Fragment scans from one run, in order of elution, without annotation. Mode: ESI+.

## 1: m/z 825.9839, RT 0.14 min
822.033:100 823.026:61

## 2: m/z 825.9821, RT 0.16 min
823.045:100

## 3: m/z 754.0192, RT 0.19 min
579.944:4 711.958:100 712.956:14 713.956:28 714.959:4

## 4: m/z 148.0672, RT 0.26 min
68.987:4 84.050:100 84.087:81 85.033:4 85.089:14 86.998:14 100.029:6 102.059:6 105.008:13 118.041:7 128.024:8 146.036:3 146.123:4

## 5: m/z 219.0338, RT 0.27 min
84.086:17 101.014:63 113.012:14 119.024:100 129.007:73 131.023:29 137.034:22 143.023:55 147.018:100 149.033:16 161.034:32 162.998:20 173.032:17 190.994:15

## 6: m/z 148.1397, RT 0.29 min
68.988:35 84.049:65 84.087:72 86.998:94 87.049:10 96.994:19 100.029:19 105.008:100 110.014:14 118.040:11 123.018:41 128.023:30 146.034:23 148.137:73

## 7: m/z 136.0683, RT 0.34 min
67.035:2 82.045:2 91.059:2 92.030:17 93.050:6 94.046:8 101.013:2 109.055:4 110.040:7 118.928:2 119.040:100 120.043:8 121.043:5 136.066:60

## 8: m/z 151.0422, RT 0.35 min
68.988:25 82.019:11 86.998:98 87.999:14 88.995:9 96.993:17 100.029:24 105.008:100 106.010:13 110.014:22 118.039:13 123.018:46 128.023:52 146.034:20

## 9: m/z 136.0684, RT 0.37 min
67.034:3 82.045:2 91.059:4 92.029:19 93.049:6 94.045:10 103.059:2 109.056:5 110.040:14 119.039:100 120.024:2 120.044:6 121.043:5 136.067:51

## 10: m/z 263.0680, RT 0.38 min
98.980:47 101.013:51 119.023:80 129.007:69 131.022:44 143.023:51 145.039:35 147.018:100 155.023:75 161.034:55 162.998:61 173.033:84 190.992:96 218.987:46

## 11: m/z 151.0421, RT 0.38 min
68.988:29 86.998:100 87.999:21 88.994:11 96.994:20 100.031:23 105.008:98 110.014:23 110.038:17 118.038:13 123.018:52 128.023:51 135.035:20 146.034:24

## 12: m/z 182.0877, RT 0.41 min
91.059:100 95.055:39 105.049:20 107.055:23 113.969:10 119.054:59 123.048:38 131.022:18 135.096:12 136.080:74 147.049:17 154.989:12 156.981:16 174.991:14

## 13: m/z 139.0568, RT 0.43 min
92.030:5 93.050:100 94.047:10 95.065:18 103.062:4 105.050:6 110.039:35 119.040:33 120.043:7 121.044:55 121.068:4 122.047:7 137.050:46 139.055:21

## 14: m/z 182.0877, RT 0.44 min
91.059:100 95.054:48 97.973:14 105.050:16 107.054:18 109.069:10 113.968:11 119.053:63 123.049:40 131.024:10 136.080:69 149.034:12 153.019:9 171.028:10

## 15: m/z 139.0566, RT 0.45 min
66.040:6 82.045:8 93.050:100 94.053:11 95.065:11 103.059:6 105.049:7 110.040:45 119.040:53 120.043:15 121.044:56 122.047:7 137.050:59 139.055:24

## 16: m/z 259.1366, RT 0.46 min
84.051:9 84.086:100 85.091:12 114.059:10 132.106:16 142.053:17 144.056:11 155.024:9 162.067:12 168.107:21 170.085:27 195.116:50 213.127:41 254.057:9

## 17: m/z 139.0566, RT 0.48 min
82.045:8 93.050:74 94.046:12 95.067:8 103.059:14 105.050:8 110.040:48 119.040:38 120.024:6 120.044:7 121.044:49 121.070:7 137.051:100 139.055:19

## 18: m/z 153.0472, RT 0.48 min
68.988:11 81.013:11 86.997:19 88.995:13 95.064:12 105.008:42 110.013:12 110.040:100 123.018:21 128.024:16 135.034:19 136.018:20 146.033:11 153.045:19

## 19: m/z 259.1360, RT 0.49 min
84.051:10 84.086:100 85.087:10 114.059:17 142.055:18 144.054:11 147.018:11 162.064:13 168.107:25 170.086:17 195.117:58 213.127:46 229.044:9 254.057:10

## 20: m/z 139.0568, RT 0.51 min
82.046:8 91.056:7 92.030:8 93.050:42 94.046:9 95.066:14 96.072:6 103.060:7 105.048:10 110.040:62 119.040:58 120.043:15 121.045:28 137.050:100

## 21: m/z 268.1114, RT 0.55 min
84.085:5 86.102:7 110.072:9 119.043:7 136.066:100 137.051:27 137.115:17 150.059:7 152.061:27 174.986:5 189.034:10 198.019:7 221.169:28 266.187:9

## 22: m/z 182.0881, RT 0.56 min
91.059:100 92.063:6 95.054:38 105.049:11 107.054:18 118.070:8 119.054:56 123.049:44 131.025:5 135.095:5 136.080:64 147.048:7 148.044:6 149.035:6

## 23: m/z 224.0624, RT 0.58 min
89.044:3 96.049:3 106.069:5 116.055:13 134.064:18 136.042:3 136.936:3 144.049:19 154.040:3 162.059:100 163.062:10 164.038:12 174.988:4 189.043:3

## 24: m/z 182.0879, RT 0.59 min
77.045:6 91.059:100 92.062:9 95.054:55 97.973:6 105.049:12 107.054:20 118.068:9 119.054:70 120.058:6 123.048:48 136.080:73 137.081:6 147.049:7

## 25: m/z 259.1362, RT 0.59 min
84.087:100 86.102:4 114.060:10 122.100:8 130.055:5 142.054:14 144.053:5 147.019:7 162.066:7 168.106:14 170.083:19 195.117:39 213.127:45 254.057:6

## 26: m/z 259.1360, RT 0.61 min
84.048:5 84.087:100 85.091:5 114.060:15 122.100:6 130.054:5 142.055:10 162.063:5 168.106:10 170.085:15 195.117:43 196.120:5 213.126:35 254.059:8

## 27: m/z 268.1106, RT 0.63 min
84.084:7 98.064:4 110.074:4 122.070:4 136.066:100 137.065:8 137.112:21 152.061:22 161.033:3 178.061:3 192.986:3 199.058:4 221.168:16 266.189:8

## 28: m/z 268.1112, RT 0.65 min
84.086:5 86.103:4 110.076:10 121.069:3 130.093:3 136.066:100 137.069:7 137.112:26 150.059:6 152.061:23 153.046:5 163.028:3 221.170:22 266.190:13

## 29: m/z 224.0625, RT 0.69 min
106.069:3 116.053:11 117.038:2 117.060:3 134.064:27 144.048:19 145.052:4 149.109:2 160.043:3 162.059:100 163.063:11 164.038:7 172.055:3 189.038:5

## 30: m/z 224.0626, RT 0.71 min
106.069:3 116.054:14 117.058:2 133.057:2 134.065:19 135.069:2 138.059:3 144.050:16 145.051:2 149.111:3 160.042:3 162.059:100 163.063:4 164.039:8

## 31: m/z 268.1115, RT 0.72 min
84.085:4 119.039:3 136.066:100 137.053:5 137.068:7 137.112:11 150.061:4 152.060:13 162.060:4 198.015:2 198.988:3 221.169:20 222.171:3 266.189:8

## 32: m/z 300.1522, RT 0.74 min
84.087:10 121.069:100 122.068:5 130.089:6 132.083:5 136.077:5 150.095:24 162.060:5 162.081:8 254.060:12 254.138:5 256.016:6 256.055:6 282.137:19

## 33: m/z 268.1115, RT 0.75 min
84.087:2 110.076:2 119.039:2 123.047:2 136.066:100 137.052:4 137.066:5 137.112:9 138.114:2 150.059:4 152.060:11 221.169:18 222.173:3 266.190:7

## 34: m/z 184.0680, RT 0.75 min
91.059:9 95.054:10 97.974:25 112.080:7 113.968:15 118.947:7 120.051:14 131.979:14 136.082:11 136.956:7 138.060:7 148.043:100 149.046:6 166.053:13

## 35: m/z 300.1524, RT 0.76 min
84.084:5 116.075:9 121.070:100 122.072:12 135.038:6 136.065:12 141.071:5 144.068:6 150.059:7 150.094:26 204.073:7 254.141:6 264.122:7 282.136:14

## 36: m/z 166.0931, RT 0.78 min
77.044:3 79.060:4 84.965:5 91.060:5 93.075:7 95.054:6 103.059:87 104.061:8 105.050:11 107.054:3 119.076:3 120.085:100 121.089:9 159.036:3

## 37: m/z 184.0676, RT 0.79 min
91.059:8 97.974:16 110.065:5 113.969:10 120.051:5 123.047:5 131.978:4 136.079:6 138.059:8 138.995:4 148.043:100 149.047:8 166.055:20 174.988:4

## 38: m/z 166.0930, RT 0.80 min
77.044:4 79.060:4 84.966:3 91.059:8 93.075:6 95.054:6 103.059:75 104.061:6 105.050:12 107.054:2 118.070:1 119.077:2 120.085:100 121.089:8

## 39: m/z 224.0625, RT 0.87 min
91.060:2 106.070:3 107.053:3 116.054:15 117.060:1 133.058:1 134.064:20 135.067:2 136.044:1 144.049:19 145.052:2 162.059:100 163.063:7 164.039:8

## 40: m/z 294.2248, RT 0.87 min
72.086:7 88.046:11 100.081:5 107.054:27 149.064:9 196.048:4 206.121:100 207.125:10 222.027:5 236.044:4 238.059:5 240.043:5 252.010:5 277.192:6

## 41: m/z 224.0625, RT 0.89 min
89.043:1 91.061:1 106.070:5 107.054:3 116.054:12 117.058:1 132.086:1 134.064:21 135.068:1 136.045:2 144.049:16 162.059:100 163.062:6 164.037:7

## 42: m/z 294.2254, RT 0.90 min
72.087:7 88.046:3 100.080:5 107.054:33 120.085:4 136.065:3 149.064:6 162.062:3 206.121:100 207.123:11 222.027:6 252.014:4 270.019:4 277.195:7

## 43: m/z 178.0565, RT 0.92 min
104.056:7 105.073:9 106.035:7 109.033:7 115.058:15 117.064:12 132.086:12 133.058:14 143.079:10 150.059:100 151.063:12 159.073:10 160.079:57 162.060:17

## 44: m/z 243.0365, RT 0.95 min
84.087:7 116.054:12 127.054:10 134.064:18 144.049:8 150.061:12 151.062:18 162.059:100 163.064:8 190.019:6 208.028:7 208.048:9 218.015:6 226.041:8

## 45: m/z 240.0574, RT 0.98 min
81.039:7 104.054:3 106.033:3 108.049:4 132.048:10 134.064:5 136.045:3 150.059:100 151.063:8 161.054:4 162.059:25 178.054:7 179.060:10 180.035:4

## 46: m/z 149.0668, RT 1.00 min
72.085:5 103.058:15 105.050:23 107.054:100 110.043:6 112.119:5

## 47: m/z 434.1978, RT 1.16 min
72.087:8 127.091:21 159.062:11 169.102:51 201.073:38 235.060:9 257.201:9 272.145:7 289.173:11 306.133:9 323.160:21 392.180:16 416.181:10 434.192:100

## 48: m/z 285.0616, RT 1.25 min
118.069:24 130.068:14 132.086:12 138.060:5 143.074:8 144.086:26 145.091:8 146.064:88 147.067:8 155.062:6 159.097:24 170.065:6 188.074:100 189.079:13

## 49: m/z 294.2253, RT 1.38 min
107.053:27 112.115:6 120.085:7 121.071:7 149.063:9 189.049:4 206.121:100 207.125:12 208.129:4 222.010:6 240.021:5 254.039:4 277.194:14

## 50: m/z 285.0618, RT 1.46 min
118.069:25 130.069:12 132.086:17 142.069:5 143.079:7 144.085:27 145.089:7 146.064:100 147.066:10 159.096:22 160.097:7 170.064:11 188.074:87 189.077:13

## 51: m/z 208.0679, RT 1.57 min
107.052:6 116.051:6 118.069:12 128.054:39 129.058:5 134.066:5 144.048:30 146.065:100 147.068:7 148.044:21 156.980:5 162.060:57 163.061:6 174.991:8

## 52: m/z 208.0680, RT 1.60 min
84.964:5 92.062:4 103.058:5 117.062:5 118.068:5 128.054:45 129.055:5 144.049:35 146.065:100 147.066:6 148.043:27 156.980:6 162.060:52 163.062:10

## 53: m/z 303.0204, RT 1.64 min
86.100:4 107.065:6 108.072:16 169.068:5 170.074:4 185.087:28 186.093:100 187.095:8 204.037:9 206.032:6 221.063:48 222.061:9 223.060:22 263.907:4

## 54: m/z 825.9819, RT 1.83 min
822.018:100 823.033:90

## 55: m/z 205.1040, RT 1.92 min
107.053:12 115.059:29 118.070:100 130.069:24 132.086:28 142.070:17 143.077:45 144.047:19 144.085:41 146.064:82 159.097:14 162.060:28 170.064:11 188.076:17

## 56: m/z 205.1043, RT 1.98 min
91.059:8 115.060:19 117.063:11 118.070:89 119.071:9 130.068:21 132.084:37 142.069:29 143.077:49 144.085:58 146.064:100 159.095:19 170.065:14 188.075:17

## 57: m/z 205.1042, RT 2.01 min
91.060:11 115.058:19 117.063:13 118.069:100 119.074:12 130.069:15 132.085:28 142.069:21 143.078:47 144.086:40 146.064:77 159.095:13 170.065:19 188.073:12

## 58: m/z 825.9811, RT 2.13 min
622.022:100

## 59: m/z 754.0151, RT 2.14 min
711.958:100 712.961:12 713.954:23 714.956:5

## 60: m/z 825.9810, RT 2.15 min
822.018:100 823.033:86

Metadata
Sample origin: Mus musculus
Mass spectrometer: impact
Study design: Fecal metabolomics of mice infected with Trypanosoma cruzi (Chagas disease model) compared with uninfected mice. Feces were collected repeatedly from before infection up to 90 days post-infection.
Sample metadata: extract: 50% methanol; method: LC-MS C18 positive ESI, maXis Impact; infection phase: post; material: feces; time: day 49 post-infection; treatment: Trypanosoma cruzi infection (CL+Luc); health: Chagas disease (infected); latitude and longitude as deposited: 32.84 N, 117.26 W
Tags: Chagas, fecal, Trypanosoma cruzi
Accession: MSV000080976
